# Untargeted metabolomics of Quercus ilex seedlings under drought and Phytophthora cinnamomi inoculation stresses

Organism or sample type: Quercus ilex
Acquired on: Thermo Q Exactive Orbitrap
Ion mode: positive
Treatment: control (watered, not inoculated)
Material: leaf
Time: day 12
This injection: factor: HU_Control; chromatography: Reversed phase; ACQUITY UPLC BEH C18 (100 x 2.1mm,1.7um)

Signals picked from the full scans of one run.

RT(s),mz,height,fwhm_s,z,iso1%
240,501.157,1.4e6,2,1,20
240,185.081,8.5e6,3,1,10
240,581.165,3.6e6,3,1,31
240,347.133,2.5e6,3,1,16
241,439.123,3.7e6,3,1,21
241,171.138,1.9e6,3,1,12
241,461.105,1.5e6,3,1,21
241,369.115,1.3e6,2,1,17
241,107.085,3.1e6,4,1,8
241,109.101,2.5e6,4,1,10
241,305.157,2.3e6,4,1,15
241,421.112,2.1e6,3,1,22
241,281.099,9.3e6,2,1,14
241,259.117,2.1e6,2,1,15
242,134.996,4.1e6,2,-,-
242,102.970,1.5e6,7,-,-
242,317.102,1.4e6,3,1,18
242,167.070,1.3e6,3,-,-
242,457.191,1.3e6,3,1,19
243,521.183,3.3e6,3,1,20
243,227.125,1.6e6,3,1,14
243,156.102,8.3e6,3,1,9
243,147.044,5.1e6,5,1,9
243,373.183,3.6e6,4,1,17
243,179.070,1.7e6,8,1,13
244,193.086,9.0e6,3,1,13
244,395.131,7.7e6,2,1,18
244,390.175,2.5e6,2,1,17
244,161.059,1.8e6,3,1,10
244,649.212,1.5e6,3,1,33
244,209.153,5.7e6,3,1,17
244,429.209,5.1e6,3,1,20
244,351.155,3.8e6,2,1,18
244,227.164,3.5e6,3,1,13
244,204.159,2.1e6,3,1,11
244,151.111,2.1e6,5,-,-
244,191.143,1.6e6,3,1,16
244,149.002,1.5e6,165,-,-
244,232.190,1.4e6,3,1,14
244,133.101,1.4e6,4,1,13
